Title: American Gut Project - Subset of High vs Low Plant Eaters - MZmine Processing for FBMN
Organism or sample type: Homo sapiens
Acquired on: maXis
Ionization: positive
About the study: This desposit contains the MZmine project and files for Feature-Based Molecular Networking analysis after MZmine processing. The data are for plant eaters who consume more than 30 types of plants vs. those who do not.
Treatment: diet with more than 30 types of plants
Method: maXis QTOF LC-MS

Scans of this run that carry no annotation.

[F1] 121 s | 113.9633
(90.9473 1000)
(100.9435 96)
(108.9574 352)
(113.9613 393)

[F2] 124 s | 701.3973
(137.0464 19)
(177.1108 22)
(253.8869 22)
(283.1829 16)
(306.0668 10)
(315.0782 16)
(360.1733 13)
(465.0737 16)
(477.1070 13)
(489.9937 11)
(518.2225 14)
(531.8105 14)
(537.6154 13)
(545.0170 16)
(547.7184 11)
(550.8246 17)
(551.9028 16)
(600.7126 15)
(622.0950 13)
(628.6462 10)
(652.8476 13)
(654.3168 11)
(664.0174 16)
(695.8643 12)
(697.4510 14)
(698.4233 23)
(699.4203 13)
(701.3944 1000)

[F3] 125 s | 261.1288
(102.0170 64)
(132.9601 64)
(134.0186 88)
(135.1132 139)
(193.0054 112)
(215.0686 61)
(217.0965 91)
(261.1313 1000)

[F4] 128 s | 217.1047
(110.0675 77)
(119.0482 65)
(162.0092 107)
(171.9194 89)
(175.0774 103)
(184.9566 70)
(186.0419 129)
(186.9627 98)
(193.9644 79)
(195.9817 44)
(198.9595 63)
(217.1041 1000)

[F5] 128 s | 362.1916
(89.0572 34)
(107.0708 41)
(133.0827 63)
(134.0875 31)
(137.0926 34)
(144.0723 27)
(151.1040 28)
(160.0723 29)
(172.0743 19)
(177.1129 97)
(229.1034 25)
(244.1147 20)
(245.0677 27)
(277.0724 21)
(278.9481 17)
(285.1086 27)
(289.1805 17)
(309.0052 21)
(309.1909 33)
(310.9024 25)
(317.7586 19)
(323.1133 21)
(332.1944 18)
(334.8796 31)
(340.0257 24)
(359.6845 33)
(360.6693 41)
(362.1906 1000)

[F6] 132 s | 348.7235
(80.0562 59)
(87.0447 154)
(89.0588 1000)
(93.0674 70)
(102.0670 137)
(103.0375 107)
(103.0800 59)
(107.0721 54)
(109.0589 75)
(111.0728 67)
(123.0432 57)
(124.0801 118)
(133.0867 621)
(134.0890 64)
(139.8867 62)
(142.0878 59)
(144.0774 64)
(145.0518 70)
(146.0968 86)
(151.0985 83)
(155.0998 205)
(164.1098 70)
(177.1127 699)
(188.1015 57)
(221.1389 167)
(232.1299 65)
(250.1542 57)
(312.0966 56)

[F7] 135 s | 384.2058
(89.0586 150)
(90.0624 27)
(91.0628 16)
(133.0840 116)
(135.0929 36)
(144.0765 27)
(150.9364 18)
(155.0948 25)
(166.0911 57)
(175.0983 25)
(177.1143 56)
(188.1016 23)
(232.1273 26)
(239.1465 25)
(250.0781 17)
(252.0765 26)
(265.1213 22)
(269.1655 22)
(301.1890 41)
(320.0400 19)
(328.2169 19)
(347.9885 23)
(359.6775 20)
(376.6643 23)
(381.2026 22)
(381.6985 55)
(382.2147 20)
(384.2053 1000)

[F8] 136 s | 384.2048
(89.0594 94)
(131.0714 20)
(133.0843 83)
(142.0961 9)
(144.0768 29)
(163.0335 15)
(166.0855 15)
(173.0844 9)
(175.0945 14)
(177.1110 37)
(213.1412 9)
(232.1281 15)
(271.1326 11)
(280.2694 9)
(283.1729 16)
(319.9910 8)
(328.2020 11)
(328.9452 8)
(343.0851 9)
(353.9543 8)
(365.1723 9)
(370.4155 9)
(376.2114 9)
(377.2253 12)
(381.7011 96)
(382.1465 25)
(382.1963 36)
(384.2047 1000)

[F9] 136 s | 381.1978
(87.0433 102)
(89.0603 784)
(119.0011 104)
(133.0849 318)
(144.0776 330)
(151.0266 79)
(151.0591 81)
(155.0936 116)
(166.0908 310)
(173.0858 94)
(174.0791 81)
(177.1087 191)
(188.1014 79)
(202.0174 88)
(204.0149 84)
(207.0564 128)
(213.0937 88)
(226.0618 108)
(251.0813 165)
(260.1077 104)
(290.1272 102)
(309.2250 98)
(338.0104 116)
(341.0118 81)
(351.1974 90)
(366.1586 84)
(379.2153 122)
(381.1967 1000)

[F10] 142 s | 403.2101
(80.0537 118)
(89.0582 879)
(101.0580 104)
(103.0376 164)
(112.0764 89)
(133.0849 1000)
(144.0752 275)
(163.0221 89)
(166.0915 128)
(170.1057 96)
(175.1025 104)
(177.1115 123)
(195.0921 161)
(196.0848 94)
(199.1234 89)
(207.0528 157)
(210.1097 130)
(217.1061 118)
(221.1355 94)
(233.0356 87)
(251.0800 101)
(271.1210 99)
(277.0974 108)
(317.0252 104)
(344.9469 87)
(347.2391 87)
(349.1657 94)
(403.2141 766)

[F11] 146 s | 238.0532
(116.0485 36)
(133.0818 91)
(156.0851 88)
(161.0276 253)
(169.9312 83)
(173.0791 113)
(179.0382 372)
(183.9097 66)
(203.9334 66)
(209.0631 39)
(213.9179 105)
(229.0750 88)
(231.9346 151)
(238.0541 1000)

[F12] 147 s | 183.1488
(89.9627 78)
(97.9684 332)
(100.0731 117)
(100.9430 117)
(105.0181 134)
(109.0999 88)
(113.9623 442)
(115.9798 219)
(124.1672 134)
(131.9748 300)
(132.9787 127)
(137.0907 120)
(141.9577 138)
(142.9548 81)
(146.0909 138)
(156.1389 576)
(159.9681 1000)
(161.9973 46)
(177.9745 173)
(183.1527 520)

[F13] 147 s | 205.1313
(121.0614 48)
(144.0044 218)
(159.0795 116)
(178.1219 187)
(196.1276 95)
(205.1321 1000)

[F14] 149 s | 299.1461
(84.0431 88)
(95.0520 102)
(117.0560 94)
(119.0864 82)
(121.0197 85)
(133.0642 152)
(135.1330 96)
(144.0537 88)
(147.0785 99)
(151.9810 126)
(159.9696 132)
(165.0040 111)
(167.0831 117)
(172.0995 99)
(177.0566 105)
(179.0704 82)
(183.1136 123)
(188.0125 161)
(235.1586 108)
(235.2417 88)
(254.1072 135)
(257.2484 158)
(264.0289 79)
(275.2668 214)
(281.1253 105)
(283.0399 108)
(284.1141 82)
(299.1442 1000)

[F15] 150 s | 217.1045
(83.0852 141)
(98.0598 83)
(138.0888 70)
(140.0596 153)
(148.9376 93)
(156.1707 147)
(169.0347 137)
(169.9465 70)
(201.0847 77)
(217.1057 1000)

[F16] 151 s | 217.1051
(84.9622 86)
(88.0761 120)
(141.0491 147)
(156.1743 406)
(170.0569 120)
(175.0597 98)
(200.2011 90)
(211.0810 135)
(217.1046 1000)

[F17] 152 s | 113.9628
(90.9484 416)
(108.9572 694)
(113.9623 1000)

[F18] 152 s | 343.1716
(76.0415 42)
(116.0660 43)
(133.0625 54)
(136.0744 49)
(137.0605 54)
(140.0690 44)
(146.1694 47)
(152.0690 42)
(166.0623 60)
(166.0907 38)
(175.9894 51)
(194.0846 38)
(226.0223 49)
(230.1058 39)
(239.1129 40)
(242.1404 51)
(244.0706 45)
(254.1046 49)
(263.1530 48)
(284.1541 42)
(293.0743 56)
(305.6667 42)
(308.2248 57)
(310.1837 44)
(330.0593 46)
(341.0619 52)
(341.1391 129)
(343.1746 1000)

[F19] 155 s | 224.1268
(77.0388 70)
(119.0832 53)
(121.0636 68)
(121.0877 40)
(123.0495 45)
(147.0802 83)
(149.0868 23)
(150.0891 66)
(152.1125 72)
(165.0508 34)
(165.0765 51)
(167.0612 55)
(172.9898 62)
(194.0827 132)
(195.0367 74)
(195.0891 45)
(224.1281 1000)

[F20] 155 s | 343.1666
(77.0036 38)
(83.0838 38)
(123.0778 64)
(131.0551 59)
(137.0564 89)
(151.0724 64)
(154.0485 43)
(161.1329 46)
(164.0705 74)
(166.0686 46)
(184.0091 40)
(205.0785 46)
(238.0910 44)
(243.0763 44)
(243.1214 44)
(251.1295 47)
(262.1809 40)
(281.1228 47)
(282.1494 68)
(283.1063 40)
(297.1475 52)
(312.9548 46)
(323.0743 62)
(341.0760 41)
(341.1537 174)
(341.1888 104)
(341.2646 65)
(343.1642 1000)

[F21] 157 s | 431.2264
(86.0986 21)
(89.0587 109)
(102.0687 19)
(107.0728 25)
(122.0509 20)
(124.0813 25)
(126.0861 29)
(129.0876 18)
(146.0979 23)
(175.0862 26)
(177.1130 21)
(199.1265 20)
(207.0992 20)
(235.1530 22)
(236.2115 18)
(266.0882 21)
(288.1936 20)
(296.0929 27)
(306.1054 19)
(344.1362 22)
(357.6711 24)
(371.9512 24)
(415.9397 19)
(429.1687 20)
(429.2285 35)
(429.2601 37)
(429.6804 19)
(431.2236 1000)

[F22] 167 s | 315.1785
(107.0497 85)
(107.0874 65)
(112.1153 96)
(115.0547 58)
(119.0862 49)
(121.0738 65)
(122.0966 51)
(133.0296 55)
(166.0739 76)
(167.0756 51)
(170.0653 115)
(179.0591 75)
(195.1381 53)
(210.0889 58)
(217.0857 76)
(236.1098 55)
(242.1574 111)
(251.1222 58)
(255.1006 65)
(270.0547 62)
(273.2199 53)
(274.0204 53)
(291.1602 64)
(296.1848 78)
(297.1247 51)
(313.1584 104)
(313.1967 78)
(315.1780 1000)

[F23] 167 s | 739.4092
(81.0412 12)
(99.0448 16)
(126.0935 14)
(129.0707 17)
(131.0831 27)
(133.0860 18)
(163.1030 13)
(168.1050 20)
(169.0888 13)
(174.0645 13)
(178.1253 14)
(209.1203 11)
(216.1291 15)
(254.1454 14)
(305.1840 15)
(321.1478 14)
(422.1810 12)
(425.2657 14)
(437.2433 15)
(457.7202 12)
(475.8042 14)
(483.1088 13)
(529.2834 16)
(617.3813 15)
(737.3330 21)
(737.3975 27)
(737.4558 13)
(739.4099 1000)

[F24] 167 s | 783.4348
(81.0696 23)
(95.0829 13)
(142.0873 12)
(157.1037 11)
(159.0870 11)
(173.1102 12)
(192.0823 11)
(193.0984 14)
(194.1593 13)
(215.1261 26)
(216.1351 15)
(217.0962 11)
(255.0993 14)
(299.1652 15)
(331.1442 13)
(365.0987 13)
(391.1872 11)
(425.1437 12)
(511.7160 15)
(525.3275 14)
(535.1171 11)
(554.6969 13)
(595.3289 24)
(661.4093 11)
(743.4311 12)
(779.4798 17)
(781.4469 24)
(783.4357 1000)

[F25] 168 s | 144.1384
(88.0737 78)
(144.1369 1000)

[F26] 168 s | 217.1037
(97.0921 105)
(112.0872 56)
(124.0794 134)
(130.0665 88)
(163.1460 65)
(217.1067 1000)

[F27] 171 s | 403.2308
(89.0628 60)
(96.0913 54)
(107.0495 48)
(119.0847 84)
(123.0432 48)
(133.0843 76)
(137.0596 70)
(143.0863 48)
(169.0744 75)
(174.1459 49)
(183.1158 72)
(199.1515 60)
(211.0660 51)
(211.1488 102)
(213.9899 60)
(233.1552 48)
(251.1428 49)
(276.1858 49)
(287.1550 63)
(313.1023 54)
(333.2157 76)
(341.2444 129)
(351.2298 87)
(369.2449 99)
(401.1994 88)
(401.2344 52)
(401.2783 72)
(403.2321 1000)

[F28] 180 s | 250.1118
(134.0464 158)
(165.0215 75)
(182.0484 1000)
(250.1127 959)

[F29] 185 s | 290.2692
(79.0534 23)
(85.0302 27)
(88.0669 20)
(102.1042 23)
(102.1381 10)
(124.1109 26)
(150.1166 16)
(151.0734 25)
(151.1138 15)
(151.1407 11)
(153.1257 25)
(160.0191 20)
(181.0372 14)
(184.1660 27)
(184.2025 40)
(189.1679 27)
(215.0583 18)
(215.0847 21)
(227.1963 24)
(228.2319 202)
(228.9123 30)
(229.2321 48)
(241.0804 16)
(242.2221 40)
(255.1779 18)
(258.9043 24)
(288.2149 40)
(290.2701 1000)

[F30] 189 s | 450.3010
(91.0548 32)
(119.0874 42)
(130.0648 42)
(137.0433 39)
(145.1033 33)
(148.1211 27)
(151.1182 31)
(156.0769 36)
(157.0966 25)
(171.1350 25)
(172.1080 39)
(186.1279 73)
(196.1129 28)
(198.1253 49)
(241.1780 39)
(251.1626 35)
(292.1675 27)
(308.2041 26)
(390.0783 24)
(396.3376 27)
(404.2896 31)
(414.2892 29)
(431.2741 46)
(432.2901 54)
(433.2968 56)
(448.2656 33)
(448.3197 35)
(450.3012 1000)

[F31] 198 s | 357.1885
(86.0958 17)
(92.0534 17)
(107.0467 14)
(118.9595 20)
(123.1136 17)
(133.0255 14)
(133.0826 16)
(145.1019 12)
(187.0548 13)
(195.1634 17)
(213.1509 17)
(219.0732 14)
(221.1288 15)
(242.1639 13)
(252.2702 19)
(260.1198 13)
(272.8449 19)
(290.9268 29)
(298.1368 17)
(298.2711 12)
(301.1930 12)
(314.1946 16)
(314.2640 14)
(337.2499 15)
(347.1064 16)
(349.6664 12)
(355.2477 164)
(357.1878 1000)

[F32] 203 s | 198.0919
(97.0607 98)
(99.0818 100)
(117.0690 76)
(118.0700 111)
(128.0621 51)
(138.9600 93)
(139.0396 84)
(141.9511 64)
(144.0768 56)
(152.0623 49)
(154.0672 135)
(156.0818 113)
(170.0368 89)
(170.0985 84)
(174.9666 40)
(181.0835 47)
(198.0922 1000)

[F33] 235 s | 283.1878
(95.0823 72)
(100.0738 72)
(121.1009 56)
(132.1030 84)
(137.0451 115)
(151.1420 74)
(152.0679 74)
(164.1477 84)
(178.9801 84)
(181.1552 82)
(195.1240 74)
(209.1452 59)
(281.2496 59)
(283.1866 1000)

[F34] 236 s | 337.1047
(89.0587 35)
(95.0876 28)
(103.0372 31)
(107.0718 29)
(111.0712 24)
(123.0589 23)
(127.0569 24)
(128.1031 33)
(163.0384 24)
(170.1561 30)
(174.0694 28)
(188.1436 46)
(191.1086 34)
(197.0262 26)
(204.0911 25)
(237.2231 23)
(239.1368 20)
(262.0783 27)
(276.8603 37)
(278.2404 30)
(291.2496 23)
(293.2737 25)
(301.2310 40)
(333.9218 11)
(337.1030 1000)

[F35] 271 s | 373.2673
(97.0642 186)
(109.0636 130)
(109.1015 59)
(147.1157 42)
(161.1326 51)
(227.1995 1000)
(228.2017 196)
(337.2541 46)
(373.2645 453)

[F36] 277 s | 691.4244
(81.0705 16)
(87.0518 12)
(89.0590 38)
(93.0588 12)
(95.0870 14)
(107.0827 15)
(115.0737 19)
(133.0824 22)
(159.1169 12)
(165.1692 14)
(177.1077 16)
(190.1225 13)
(227.1962 33)
(228.2039 29)
(303.2303 17)
(307.2649 12)
(325.1888 12)
(325.2732 66)
(393.2309 13)
(491.2475 25)
(672.3854 14)
(687.4302 17)
(687.4782 18)
(688.3987 16)
(688.4484 31)
(688.7487 15)
(689.4406 115)
(691.4241 1000)

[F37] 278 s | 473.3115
(95.0845 62)
(110.0353 67)
(133.1047 42)
(135.1169 52)
(136.0138 95)
(147.1172 55)
(153.0401 1000)
(154.0251 139)
(171.1345 72)
(231.2112 47)
(251.0463 238)
(252.0526 41)
(303.2668 185)
(304.2686 46)
(307.1094 99)
(363.1759 328)
(419.2390 171)
(471.2958 49)

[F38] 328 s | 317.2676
(81.0704 79)
(95.0839 108)
(109.1030 79)
(111.1177 50)
(123.1194 53)
(163.0724 40)
(255.2333 1000)
(256.2363 164)
(298.3086 198)

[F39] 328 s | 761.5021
(89.0596 21)
(133.0865 16)
(171.1365 33)
(172.1412 12)
(177.1101 10)
(199.1682 34)
(200.1729 17)
(283.2629 255)
(284.2658 69)
(285.2665 11)
(758.5546 22)
(759.5571 11)
(761.5020 1000)

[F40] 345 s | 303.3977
(79.0887 213)
(81.0681 1000)
(81.1045 256)
(82.0722 64)
(83.0843 73)
(91.0916 312)
(93.1080 89)
(95.0913 124)
(95.1261 359)
(97.1053 70)
(105.0899 61)
(105.1161 110)
(107.1303 160)
(109.1480 235)
(119.1362 205)
(121.1523 287)
(122.1538 77)
(123.1316 92)
(131.1398 223)
(133.1613 127)
(135.1762 99)
(137.1546 68)
(145.1629 220)
(147.1785 149)
(149.1941 102)
(159.1839 97)
(173.2059 66)
(187.2271 70)

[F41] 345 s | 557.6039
(89.0966 9)
(121.1474 8)
(133.1415 7)
(166.1584 5)
(177.1889 10)
(191.1713 5)
(217.2003 5)
(232.2250 6)
(261.2423 6)
(275.2304 12)
(301.2537 13)
(319.2739 72)
(320.2781 7)
(499.5736 26)
(500.5818 12)
(513.5652 11)
(514.5623 7)
(536.6448 6)
(554.5211 11)
(554.5920 26)
(554.6644 7)
(555.0991 26)
(555.5980 11)
(555.6658 6)
(557.6047 1000)

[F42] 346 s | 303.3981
(79.0885 255)
(81.0680 1000)
(81.1046 381)
(83.0848 159)
(91.0921 285)
(93.1098 197)
(95.0902 113)
(95.1260 239)
(96.1277 77)
(105.1138 193)
(107.1303 274)
(109.1478 259)
(119.1373 205)
(121.1132 142)
(121.1519 183)
(123.1342 105)
(131.1410 268)
(133.1575 142)
(135.1399 70)
(135.1736 188)
(137.1550 81)
(145.1626 179)
(147.1801 78)
(149.1979 119)
(159.1835 135)
(161.2026 65)
(173.2094 96)
(191.2282 76)

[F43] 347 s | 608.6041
(89.0788 43)
(133.1136 49)
(171.1748 67)
(199.2113 75)
(309.3449 1000)
(310.3492 166)
(591.5743 86)
(608.6061 51)

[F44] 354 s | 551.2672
(377.1732 40)
(378.1847 44)
(391.1877 43)
(392.1941 81)
(393.2061 132)
(405.2063 44)
(406.1765 52)
(406.2132 54)
(407.2260 82)
(419.1843 42)
(421.2038 78)
(421.2338 85)
(422.2446 44)
(423.2554 102)
(433.2031 60)
(435.2184 187)
(449.2365 88)
(450.2341 38)
(451.2458 51)
(463.2145 106)
(464.2163 39)
(495.2746 108)
(496.2773 38)
(521.2567 41)
(523.2703 192)
(524.2727 82)
(549.2511 246)
(551.2670 1000)

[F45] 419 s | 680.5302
(171.1379 924)
(172.1412 83)
(199.1694 528)
(200.1733 67)
(227.1998 558)
(228.2055 90)
(255.2319 1000)
(256.2353 167)
(538.5255 104)
(680.5327 525)

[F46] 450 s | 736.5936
(83.0859 19)
(87.0403 21)
(89.0606 17)
(99.0802 17)
(101.0933 11)
(115.0755 50)
(117.0899 106)
(143.1053 107)
(144.1115 24)
(157.1234 13)
(175.1355 19)
(187.1343 12)
(199.1676 73)
(227.2000 278)
(228.2034 56)
(233.1765 21)
(255.2312 48)
(279.2283 13)
(283.2637 53)
(291.1238 12)
(291.2159 12)
(309.2823 11)
(311.2948 89)
(312.2960 28)
(733.4818 34)
(734.4907 20)
(736.5940 1000)

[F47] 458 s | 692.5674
(99.0815 23)
(108.0851 19)
(117.0898 26)
(121.1027 16)
(133.0874 19)
(133.0968 20)
(143.1079 71)
(147.1153 15)
(159.1171 15)
(171.1361 30)
(175.1446 15)
(227.2000 368)
(228.2083 29)
(243.2086 16)
(283.2621 20)
(311.2942 88)
(312.3039 30)
(414.2992 49)
(552.5322 111)
(553.5447 31)
(692.5698 1000)

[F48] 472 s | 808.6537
(108.0848 13)
(117.0885 15)
(195.1436 9)
(199.1686 41)
(200.1733 15)
(227.2015 203)
(228.2096 11)
(233.1731 11)
(255.2314 184)
(256.2357 56)
(283.2661 50)
(284.2671 10)
(309.2765 14)
(311.2970 50)
(312.2931 10)
(313.2012 11)
(334.1743 10)
(352.1778 24)
(359.2856 10)
(464.3085 11)
(804.5587 13)
(806.6258 12)
(808.6520 1000)

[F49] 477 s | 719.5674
(227.2002 1000)
(228.2038 135)
(255.2314 965)
(256.2354 168)

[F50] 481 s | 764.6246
(87.0437 10)
(117.0950 11)
(171.1381 11)
(175.1326 18)
(199.1677 99)
(227.2003 161)
(228.2037 20)
(233.1718 8)
(255.2325 114)
(256.2364 21)
(281.2443 10)
(283.2615 37)
(284.2538 8)
(309.2766 36)
(310.2836 10)
(311.2974 11)
(761.5215 9)
(762.4700 8)
(762.6068 25)
(764.6247 1000)

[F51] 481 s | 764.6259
(87.0434 48)
(95.0858 36)
(117.0898 41)
(171.1363 26)
(175.1309 20)
(199.1683 488)
(200.1730 98)
(227.2016 231)
(228.2031 48)
(255.2326 152)
(256.2339 30)
(281.2441 36)
(283.2632 66)
(307.2607 21)
(309.2784 458)
(310.2820 84)
(375.2754 23)
(761.5132 24)
(762.6066 173)
(764.6243 1000)
